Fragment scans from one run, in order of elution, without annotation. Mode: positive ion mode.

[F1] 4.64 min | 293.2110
[81.0703, 100]
[109.0649, 54]
[119.0856, 51]
[95.0858, 48]
[107.0858, 43]
[109.1013, 42]
[67.0548, 42]
[133.1011, 40]
[275.2002, 38]
[93.0701, 37]
[105.0700, 35]
[147.1168, 29]
[121.1013, 28]
[79.0547, 27]
[69.0704, 27]
[91.0546, 26]
[123.0805, 26]
[95.0495, 25]
[83.0859, 24]
[145.1011, 23]
[159.1168, 22]
[149.0958, 22]

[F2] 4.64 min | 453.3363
[109.1012, 100]
[95.0859, 68]
[107.0858, 66]
[147.1167, 56]
[119.0855, 56]
[133.1010, 53]
[69.0704, 53]
[121.1012, 50]
[159.1166, 49]
[145.1009, 46]
[81.0701, 43]
[105.0702, 42]
[173.1323, 41]
[161.1321, 40]
[167.0698, 38]
[93.0703, 37]
[201.1643, 36]
[135.1168, 31]
[187.1480, 27]
[123.1165, 26]
[55.0547, 25]
[131.0854, 24]

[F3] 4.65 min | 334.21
[334.2055, 100]
[292.2253, 16]
[81.0703, 14]
[217.0849, 12]
[235.1326, 12]
[95.0859, 11]
[105.0704, 11]
[133.1018, 10]
[218.0887, 10]
[93.0702, 9]
[109.1012, 9]
[135.1164, 8]
[119.0856, 8]
[67.0548, 8]
[282.6994, 8]

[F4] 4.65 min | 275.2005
[133.1011, 100]
[119.0856, 97]
[105.0701, 88]
[275.2002, 83]
[147.1166, 83]
[91.0546, 51]
[81.0703, 50]
[93.0702, 41]
[95.0858, 38]
[107.0857, 36]
[67.0548, 33]
[69.0704, 33]
[145.1010, 31]
[131.0854, 30]
[159.1166, 29]
[79.0546, 27]
[121.1013, 27]
[55.0549, 25]
[149.0957, 21]
[161.1323, 21]
[83.0859, 19]
[109.1013, 19]

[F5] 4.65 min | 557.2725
[207.1376, 100]
[303.1565, 89]
[273.1450, 24]
[215.1037, 20]
[97.0265, 13]
[171.1374, 5]
[304.1611, 5]
[189.1282, 5]
[208.1411, 5]
[173.1325, 5]
[277.1053, 5]
[527.2609, 4]
[489.5209, 4]
[549.6121, 3]
[93.0704, 3]
[53.0766, 3]
[143.0857, 3]

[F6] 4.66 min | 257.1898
[257.1897, 100]
[159.1167, 91]
[145.1012, 90]
[121.1012, 81]
[131.0855, 66]
[157.1009, 63]
[173.1325, 55]
[199.1481, 54]
[171.1166, 51]
[183.1167, 50]
[239.1793, 50]
[143.0853, 39]
[197.1322, 36]
[117.0698, 32]
[240.0958, 31]
[169.1009, 30]
[119.0855, 25]
[95.0859, 25]
[63.9144, 24]
[105.0702, 23]
[133.1011, 23]
[81.0703, 22]

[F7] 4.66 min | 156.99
[115.9642, 100]
[125.0025, 60]
[106.9922, 38]
[74.9380, 32]
[133.9745, 23]
[97.0079, 17]
[92.9484, 10]
[78.9975, 6]
[110.0715, 3]
[126.9553, 3]
[72.9376, 3]
[113.9636, 3]
[114.9653, 2]

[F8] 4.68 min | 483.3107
[83.0496, 100]
[121.1011, 43]
[119.0856, 24]
[133.1011, 22]
[201.1271, 15]
[135.1167, 13]
[63.9854, 11]
[159.1169, 10]
[229.1218, 9]
[107.0857, 9]
[109.1014, 9]
[147.1165, 9]
[145.1009, 8]
[55.0549, 8]
[95.0859, 8]
[105.0701, 8]
[173.1324, 7]
[81.0702, 6]
[247.1326, 6]
[149.0957, 5]
[187.1117, 5]
[171.1166, 5]

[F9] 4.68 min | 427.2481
[133.1011, 100]
[119.0856, 69]
[107.0858, 61]
[121.1012, 52]
[161.0958, 51]
[147.1166, 41]
[159.1169, 40]
[175.1118, 38]
[81.0704, 36]
[391.2261, 35]
[409.2376, 35]
[363.2321, 34]
[145.1009, 33]
[95.0858, 32]
[109.1015, 31]
[187.1116, 29]
[171.1166, 28]
[93.0704, 27]
[157.1011, 27]
[173.1329, 26]
[199.1120, 25]
[135.1166, 25]

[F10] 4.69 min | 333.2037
[333.2037, 100]
[217.0857, 28]
[245.0795, 9]
[235.1298, 8]
[269.2950, 5]
[53.9857, 4]
[220.9313, 4]

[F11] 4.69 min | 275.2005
[133.1012, 100]
[275.2002, 81]
[105.0701, 77]
[147.1167, 75]
[119.0856, 66]
[91.0546, 45]
[81.0704, 41]
[93.0702, 28]
[145.1010, 27]
[107.0857, 27]
[95.0859, 26]
[67.0548, 24]
[159.1168, 23]
[69.0705, 23]
[131.0856, 22]
[55.0549, 22]
[121.1012, 19]
[161.1324, 18]
[79.0547, 17]
[173.1322, 16]
[109.1013, 14]
[83.0859, 12]

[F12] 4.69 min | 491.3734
[135.1168, 100]
[95.0859, 85]
[109.1014, 79]
[121.1013, 62]
[107.0858, 60]
[119.0856, 59]
[133.1012, 58]
[81.0703, 54]
[147.1167, 50]
[123.1169, 48]
[161.1323, 48]
[203.1795, 39]
[159.1167, 37]
[149.1326, 36]
[173.1323, 36]
[127.1118, 29]
[105.0701, 27]
[187.1480, 27]
[93.0702, 26]
[145.1011, 26]
[69.0705, 25]
[175.1482, 21]

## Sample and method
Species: Euphorbiaceae
MS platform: Q-Exactive Plus
Preparation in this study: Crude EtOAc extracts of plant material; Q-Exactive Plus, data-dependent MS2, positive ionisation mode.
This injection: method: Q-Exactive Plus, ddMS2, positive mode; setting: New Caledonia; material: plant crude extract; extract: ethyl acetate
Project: New Caledonian Euphorbiaceae part1
Accession: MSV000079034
